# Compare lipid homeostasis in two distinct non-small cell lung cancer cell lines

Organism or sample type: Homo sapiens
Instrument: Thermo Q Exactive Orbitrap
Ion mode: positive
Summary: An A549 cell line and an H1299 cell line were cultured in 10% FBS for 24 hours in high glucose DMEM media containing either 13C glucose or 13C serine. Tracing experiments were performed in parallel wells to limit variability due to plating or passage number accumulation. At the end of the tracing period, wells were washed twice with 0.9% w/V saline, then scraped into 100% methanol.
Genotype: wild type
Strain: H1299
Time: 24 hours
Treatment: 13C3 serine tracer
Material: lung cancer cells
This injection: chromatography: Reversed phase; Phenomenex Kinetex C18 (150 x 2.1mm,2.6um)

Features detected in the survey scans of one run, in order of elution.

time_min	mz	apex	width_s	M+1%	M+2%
1.91	389.0404	5.0e5	21	-	-
1.91	601.0557	4.9e5	14	-	-
1.91	435.0089	3.3e5	30	-	-
1.91	412.1041	3.0e5	10	-	-
1.91	686.9175	2.0e5	8	-	-
1.91	644.0399	1.9e5	16	-	-
1.91	589.9439	1.7e5	12	-	-
1.91	473.9534	1.7e5	6	-	-
1.91	348.0537	1.4e5	13	-	-
1.91	378.0689	1.1e6	13	-	-
1.91	371.0202	7.9e5	13	-	-
1.91	444.0981	7.9e5	13	-	-
1.91	437.0493	7.2e5	18	-	-
1.91	490.0624	3.8e5	27	-	-
1.91	501.1560	3.0e5	9	-	-
1.91	435.1268	3.0e5	12	-	-
1.91	426.1197	2.7e5	9	-	-
1.91	268.1634	2.7e5	20	-	-
1.91	532.0048	2.4e5	20	-	-
1.91	343.9542	2.2e5	35	-	-
1.91	298.0856	2.1e5	4	-	-
1.91	287.9927	2.1e5	30	-	-
1.91	662.8730	2.0e5	12	-	-
1.91	542.0751	2.0e5	8	-	-
1.91	544.8961	1.9e5	4	-	-
1.92	419.1528	1.2e6	14	-	-
1.92	286.9703	9.5e5	25	-	-
1.92	526.1012	5.8e5	9	-	-
1.92	391.1215	5.7e5	14	-	-
1.92	441.0942	4.3e5	12	-	-
1.92	530.1463	4.0e5	12	-	-
1.92	572.0655	3.4e5	21	-	-
1.92	460.0718	2.8e5	9	-	-
1.92	668.0840	2.6e5	8	-	-
1.92	299.0670	2.4e5	18	-	-
1.92	457.0684	2.4e5	7	-	-
1.92	367.9987	2.1e5	23	-	-
1.92	524.9083	2.0e5	15	-	-
1.92	523.0978	1.8e5	9	-	-
1.92	550.0004	1.7e5	8	-	-
1.92	358.9046	1.6e5	7	-	-
1.93	612.9846	1.3e6	19	-	-
1.93	310.0401	1.1e6	24	-	-
1.93	670.9433	7.9e5	17	-	-
1.93	392.0431	5.0e5	22	-	-
1.93	504.0780	4.5e5	16	-	-
1.93	507.9411	2.6e5	14	-	-
1.93	628.9586	2.4e5	16	-	-
1.93	453.0232	2.1e5	11	-	-
1.93	535.0266	1.9e5	10	-	-
1.93	390.0300	1.9e5	3	-	-
1.93	313.9988	1.8e5	8	-	-
1.93	287.8999	1.6e5	4	-	-
1.94	384.0773	3.4e5	14	-	-
1.94	586.0811	3.0e5	18	-	-
1.94	367.9787	2.7e5	23	-	-
1.94	425.9571	2.0e5	8	-	-
1.94	434.1420	1.9e5	31	-	-
1.94	353.0054	1.5e5	13	-	-
1.94	528.1617	1.5e5	9	-	-
1.95	300.9461	1.2e6	23	-	-
1.95	285.9755	8.9e5	26	18	-
1.95	694.9877	5.8e5	18	-	-
1.95	546.9556	5.5e5	15	-	-
1.95	515.1717	2.5e5	9	-	-
1.95	379.1126	2.0e5	12	-	-
1.95	456.7378	1.5e5	3	-	-
1.96	464.9524	5.6e5	21	-	-
1.96	532.9788	2.2e5	16	-	-
1.96	558.8225	1.7e5	4	-	-
1.96	492.0419	1.5e5	10	-	-
1.97	531.9850	4.7e5	15	-	-
1.97	434.6905	1.7e5	6	-	-
1.97	450.6645	1.6e5	13	-	-
1.97	326.0140	1.5e5	13	-	-
1.98	382.9492	4.9e5	17	-	-
1.98	368.9734	2.6e5	17	-	-
1.98	613.9881	2.3e5	15	-	-
1.98	472.1094	2.2e5	28	-	-
1.98	352.0046	7.3e5	27	-	-
1.98	394.3007	5.3e5	86	-	-
1.98	450.9762	3.4e5	23	-	-
1.98	493.9641	1.7e5	8	-	-
2.01	280.1385	1.7e5	35	-	-
2.05	448.9990	2.2e5	31	-	-
2.06	292.9596	3.9e5	34	-	-
2.08	613.0048	1.6e5	26	-	-
2.09	298.0855	2.5e5	20	-	-
2.10	531.0023	3.2e5	29	-	-
2.10	390.9939	2.3e5	39	-	-
2.10	456.9656	1.7e5	27	-	-
2.10	328.1390	1.6e5	23	-	-
2.11	288.0745	2.4e5	43	-	-
2.11	538.9688	1.8e5	25	-	-
2.15	284.9927	2.2e5	36	-	-
2.18	308.9909	1.8e5	32	-	-
2.20	259.1134	1.4e5	42	-	-
2.25	360.9580	2.4e5	73	-	-
2.27	283.0476	1.6e5	20	-	-
2.30	590.9938	1.9e5	55	-	-
2.37	291.1186	1.6e5	52	16	-
2.38	309.1655	2.1e5	58	-	-
2.44	337.1716	2.3e5	51	-	-
2.48	281.0511	1.3e6	53	-	-
2.48	282.0506	2.3e5	60	-	-
2.52	262.9815	4.4e5	32	-	-
2.55	508.9909	3.1e5	63	-	-
2.64	426.9876	2.9e5	66	-	-
2.65	344.9845	7.8e5	83	-	-
2.68	329.0070	1.5e5	71	-	-
3.15	262.9816	4.9e5	84	-	-
3.58	299.0618	1.4e6	113	-	-
3.58	300.0612	2.6e5	112	-	-
3.58	301.0584	1.8e5	86	-	-
4.17	282.1466	3.6e5	8	12	7
4.17	514.2839	2.4e5	14	25	4
4.27	462.2673	8.0e5	6	28	5
4.28	560.2630	8.4e5	7	25	4
4.28	496.2729	3.2e5	6	30	-
4.28	336.1288	2.8e5	8	14	-
4.28	556.2238	1.6e5	8	21	-
4.28	554.2459	1.5e5	6	24	14
4.31	299.1617	3.5e5	8	-	-
4.43	620.3647	1.7e5	7	33	-
4.45	331.2051	4.0e5	6	19	4
4.50	394.2225	1.5e5	10	19	-
4.55	267.1957	1.8e5	18	17	-
4.55	557.2473	1.6e5	6	30	-
4.57	464.2832	3.7e5	5	26	5
4.62	378.2122	1.7e5	7	19	-
4.64	349.1434	3.0e5	6	21	-
4.64	554.2461	1.5e5	6	31	16
4.64	560.2631	1.0e6	6	23	4
4.71	431.2769	1.6e5	5	39	-
4.73	566.2811	2.4e5	15	25	-
4.73	500.3795	1.5e5	16	27	-
4.75	399.2508	2.6e5	2	-	-
4.80	548.2988	3.2e5	6	26	-
4.81	254.2117	2.2e5	6	13	-
4.81	294.2041	1.8e5	5	12	-
4.82	282.2042	1.3e6	6	13	-
4.82	298.1780	1.6e5	6	-	-
4.83	277.1801	2.1e5	15	-	-
4.85	317.1725	5.4e5	15	19	-
4.85	652.3182	3.7e5	9	25	7
4.85	502.1932	5.4e5	8	22	9
4.94	558.4216	1.7e5	22	29	-
4.95	464.2831	4.9e5	5	28	6
4.95	528.2807	1.5e5	8	-	-
4.97	293.0414	3.7e5	5	13	8
4.97	738.3549	2.9e5	6	37	-
4.97	250.1779	2.5e5	7	12	-
4.98	343.1881	9.7e5	8	14	-
4.99	279.0935	7.7e5	5	18	-
4.99	543.1460	3.3e5	8	25	10
5.00	376.2594	1.5e6	6	23	2
5.00	521.1641	7.4e5	8	24	8
5.01	275.1642	1.5e5	415	-	-
5.02	395.2404	1.5e5	7	24	-
5.05	277.1436	4.1e5	24	17	-
5.05	387.2351	1.5e5	6	17	-
5.05	309.2034	1.5e5	13	15	-
5.06	295.2271	2.7e5	21	-	-
5.06	500.3043	2.2e5	5	28	-
5.06	482.2938	1.6e5	5	30	-
5.07	306.2904	3.6e5	5	17	-
5.10	406.2225	2.6e5	5	21	-
5.11	616.4634	2.1e5	15	-	-
5.12	524.3220	2.1e5	6	31	-
5.12	317.1361	1.5e5	23	19	-
5.12	530.2244	3.8e5	9	31	5
5.13	317.1513	3.8e5	5	17	-
5.15	276.1960	7.8e5	23	-	-
5.15	316.1884	3.2e5	23	-	-
5.15	277.2004	2.9e5	11	9	-
5.21	586.4164	1.5e5	15	31	-
5.22	373.1280	1.5e5	5	20	-
5.23	350.9872	1.7e5	20	-	-
5.24	399.2506	3.3e5	2	-	-
5.25	327.0082	1.4e6	22	9	99
5.25	331.0022	4.4e5	22	11	-
5.25	251.0003	4.1e5	21	-	-
5.25	252.9973	2.7e5	21	7	18
5.26	371.2407	2.2e5	5	14	-
5.26	348.9901	1.8e5	20	11	-
5.27	674.5054	2.5e5	9	31	8
5.27	255.2320	2.1e5	9	-	-
5.27	279.1930	1.5e5	21	-	-
5.28	281.1722	1.9e5	13	14	-
5.35	401.2509	2.2e5	5	18	7
5.35	644.4585	1.8e5	8	32	-
5.38	381.1462	2.9e5	6	25	-
5.39	359.1643	5.1e5	5	27	-
5.39	341.1537	1.9e5	5	22	-
5.39	251.2007	1.4e5	50	-	-
5.40	335.1643	2.0e5	7	25	-
5.42	329.0637	1.7e5	10	11	-
5.43	732.5474	1.9e5	8	38	-
5.43	272.2222	1.9e5	7	13	-
5.43	460.1506	1.5e5	7	18	-
5.44	337.1048	5.2e5	11	18	-
5.44	269.2113	2.9e5	28	-	-
5.44	315.1228	2.8e5	10	19	-
5.44	260.1681	2.3e5	5	14	-
5.45	494.3115	2.7e5	5	26	-
5.46	499.2669	1.5e5	5	30	-
5.55	702.5004	1.6e5	8	-	-
5.56	315.1954	8.5e5	8	21	-
5.56	295.2247	3.9e5	8	-	-
5.56	524.1631	2.4e5	12	17	-
5.56	397.1411	1.8e5	5	23	-
5.57	337.1774	1.7e5	8	29	-
5.60	293.2089	8.4e5	29	17	-
5.60	271.2269	4.1e5	19	19	-
5.61	341.1538	7.4e5	5	24	-
5.61	359.1641	6.9e5	5	26	3
5.61	381.1460	6.0e5	5	22	-
5.61	304.2998	3.3e5	8	-	-
5.61	323.1430	2.0e5	5	22	-
5.61	272.2584	2.0e5	6	16	-
5.64	387.1930	5.9e5	5	19	-
5.65	271.2744	1.0e6	7	16	-
5.66	331.1549	6.5e5	5	15	7
5.66	353.1368	3.8e5	5	14	9
5.67	381.2513	3.8e5	5	17	9
5.67	415.2663	2.9e5	5	15	-
5.67	313.1798	1.8e5	10	24	-
5.67	461.3081	1.7e5	5	16	-
5.68	270.3156	5.7e5	7	-	-
5.68	371.3252	2.5e5	7	27	-
5.68	588.1754	2.2e5	15	25	-
5.68	277.2162	1.6e5	20	22	-
5.69	311.1616	2.0e5	10	24	-
5.71	289.1798	1.4e6	10	20	-
5.71	403.2478	1.7e5	7	30	-
5.72	311.1263	8.2e5	5	12	4
5.72	253.2163	5.7e5	25	-	-
5.74	309.2059	1.0e6	8	17	-
5.80	321.1494	1.5e6	7	15	4
5.80	343.1315	8.6e5	7	20	4
5.80	536.3220	6.2e5	7	31	-
5.81	316.1941	5.2e5	6	16	5
5.81	663.2737	1.7e5	5	35	-
5.81	641.2917	1.5e5	6	32	-
5.84	274.2740	1.0e6	6	18	-
5.84	279.1956	2.6e5	8	19	-
5.84	519.2952	2.3e5	8	-	-
5.87	418.2223	4.7e5	5	24	-
5.87	285.1849	1.7e5	21	-	-
5.88	293.1749	1.7e5	258	-	-
5.88	652.1878	2.0e5	14	24	-
5.89	327.0779	1.3e6	6	18	-
5.89	434.3111	1.1e6	6	21	3
5.90	323.2666	2.5e5	6	20	-
5.91	331.1878	4.1e5	5	17	-
5.92	428.8912	8.9e5	7	10	-
5.92	594.1607	8.1e5	6	27	6
5.92	434.8821	5.8e5	6	10	23
5.92	291.1954	5.6e5	5	-	-
5.92	452.8700	3.0e5	6	12	77
5.92	355.1524	2.9e5	5	17	-
5.92	450.8730	1.6e5	7	-	-
5.94	277.1798	5.1e5	6	16	-
5.94	311.2579	1.5e5	17	22	-
5.94	299.1618	3.8e5	7	19	-
5.95	340.2151	1.7e5	5	17	28
5.98	253.2163	3.4e5	6	17	-
5.98	265.2162	1.7e5	11	19	-
5.99	331.1507	5.5e5	5	15	9
5.99	321.2634	2.3e5	6	17	-
5.99	399.1786	2.2e5	6	16	-
5.99	600.4681	1.5e5	5	33	-
6.00	275.2581	6.2e5	5	19	-
6.00	355.2148	3.4e5	5	19	-
6.00	429.2820	2.9e5	5	17	-
6.01	512.4158	4.9e5	5	30	-
6.01	377.1967	3.4e5	5	18	-
6.01	556.4420	3.2e5	5	25	-
6.01	292.2846	2.2e5	5	19	-
6.01	475.3238	1.6e5	5	22	-
6.01	716.2004	1.5e5	11	28	-
6.01	271.1693	6.4e5	9	17	-
6.02	319.2843	9.8e5	5	20	-
6.02	336.3107	8.7e5	6	19	-
6.02	468.3895	8.3e5	5	24	3
6.02	421.2229	4.5e5	5	17	-
6.02	443.2049	1.8e5	4	18	-
6.02	548.3464	1.6e5	6	24	-
6.03	424.3631	8.6e5	5	21	-
6.03	460.2938	8.0e5	5	22	4
6.03	504.3202	4.9e5	5	23	-
6.03	416.2677	4.7e5	5	15	-
6.03	363.3104	4.6e5	5	22	-
6.04	380.3369	8.2e5	6	20	-
6.04	429.3186	1.5e5	5	25	-
6.05	465.2494	1.9e5	5	-	-
6.06	277.2373	7.5e5	6	15	30
6.06	297.2424	2.8e5	32	-	-
6.06	300.2532	1.7e5	6	17	-
6.06	330.1854	1.6e5	5	-	-
6.06	509.3351	1.5e5	6	32	-
6.07	364.2692	4.0e5	6	19	-
6.07	294.2639	1.5e5	6	-	-
6.07	310.2350	1.5e5	6	-	-
6.08	373.1208	2.1e5	8	-	-
6.08	489.2984	6.5e5	5	23	-
6.08	269.2475	3.5e5	7	17	-
6.09	288.2533	8.5e5	6	16	-
6.09	343.1539	7.6e5	6	22	-
6.09	365.1359	6.4e5	7	23	-
6.09	434.3112	3.9e5	6	20	-
6.09	647.3411	2.1e5	5	38	-
6.11	669.3233	6.7e5	6	38	7
6.11	572.4368	1.6e5	6	30	-
6.12	357.1470	1.3e6	9	18	5
6.12	329.1536	9.9e5	5	23	3
6.12	327.1744	6.7e5	5	24	-
6.12	691.3052	6.0e5	6	34	7
6.12	265.2526	1.6e5	17	-	-
6.13	283.2630	2.9e5	18	-	-
6.13	708.4895	2.4e5	5	39	-
6.13	309.1636	2.1e5	5	26	-
6.14	407.1964	2.1e5	5	26	-
6.15	510.3191	1.6e5	5	26	-
6.15	528.4107	1.8e5	6	33	-
6.15	624.4104	1.5e5	8	-	-
6.16	413.2299	4.0e5	5	22	-
6.16	299.2690	3.0e5	9	21	-
6.17	440.2676	7.6e5	5	18	4
6.17	664.4632	2.8e5	5	37	8
6.17	445.2231	2.4e5	5	19	-
6.17	423.2409	2.3e5	5	21	-
6.18	498.2849	1.8e5	5	-	-
6.19	293.2085	2.4e5	6	16	-
6.20	304.2896	9.2e5	6	18	-
6.20	568.3872	1.8e5	6	76	-
6.21	564.3192	8.0e5	5	23	5
6.21	291.2529	4.0e5	9	16	-
6.21	345.1848	2.8e5	7	22	-
6.21	323.2554	2.2e5	13	17	-
6.21	361.2734	2.0e5	5	22	-
6.22	586.3011	1.3e6	5	22	4
6.22	608.2829	2.2e5	5	23	-
6.22	484.3843	2.1e5	5	22	-
6.22	528.2981	1.7e5	5	30	-
6.22	620.4368	3.1e5	5	31	-
6.22	488.2922	1.7e5	6	-	-
6.23	511.2803	1.3e6	5	21	4
6.23	471.2876	2.0e5	6	26	-
6.24	546.3738	2.6e5	7	58	-
6.24	533.2622	2.5e5	6	24	-
6.24	250.1882	1.4e5	9	-	-
6.25	321.2399	5.6e5	19	17	-
6.25	343.2477	1.5e5	6	-	-
6.27	524.3609	2.9e5	6	62	-
6.27	311.1979	2.3e5	6	16	-
6.28	289.1538	1.0e6	6	-	-
6.28	332.3310	8.3e5	13	-	-
6.28	576.4105	3.6e5	5	33	-
6.28	440.3579	2.3e5	6	20	-
6.28	533.3365	2.2e5	4	-	-
6.28	285.1847	1.9e5	7	-	-
6.29	421.2323	1.0e6	6	21	-
6.29	325.1584	2.5e5	8	29	-
6.29	381.1679	1.8e5	4	-	-
6.29	354.2308	1.2e6	5	17	-
6.29	299.1616	5.6e5	6	12	-
6.29	359.1861	4.1e5	5	18	-
6.29	511.2667	2.7e5	5	30	-
6.29	256.2998	1.9e5	12	19	-
6.30	298.3467	1.3e6	7	18	-
6.30	506.3112	9.1e5	6	27	4
6.30	489.2851	3.1e5	5	-	-
6.30	502.3478	3.0e5	6	62	-
6.30	372.3109	2.2e5	5	-	-
6.30	333.3342	1.8e5	13	16	-
6.31	383.2039	1.3e6	6	19	-
6.31	299.2580	6.0e5	24	20	-
6.32	251.1430	8.1e5	5	18	5
6.32	378.2484	4.2e5	6	19	-
6.32	412.1517	3.0e5	5	23	-
6.32	374.3263	1.7e5	6	-	-
6.33	390.1699	1.4e6	6	29	4
6.33	532.3843	3.3e5	5	30	-
6.33	520.2669	3.2e5	5	23	-
6.33	367.1668	2.3e5	6	-	-
6.33	396.3320	2.0e5	6	-	-
6.34	440.2818	1.4e6	5	21	3
6.34	304.2893	1.1e6	5	17	-
6.34	468.3084	1.1e6	5	20	3
6.34	335.1252	6.7e5	5	18	-
6.34	480.3347	2.8e5	7	53	-
6.34	490.2893	1.8e5	6	-	-
6.35	313.1433	1.3e6	5	21	-
6.35	289.2735	1.5e5	5	-	-
6.35	300.2895	2.2e5	5	17	-
6.35	327.1742	2.1e5	6	27	-
6.36	271.1903	3.5e5	5	16	-
6.36	482.4048	2.3e5	6	24	-
6.36	526.4313	1.5e5	6	38	-
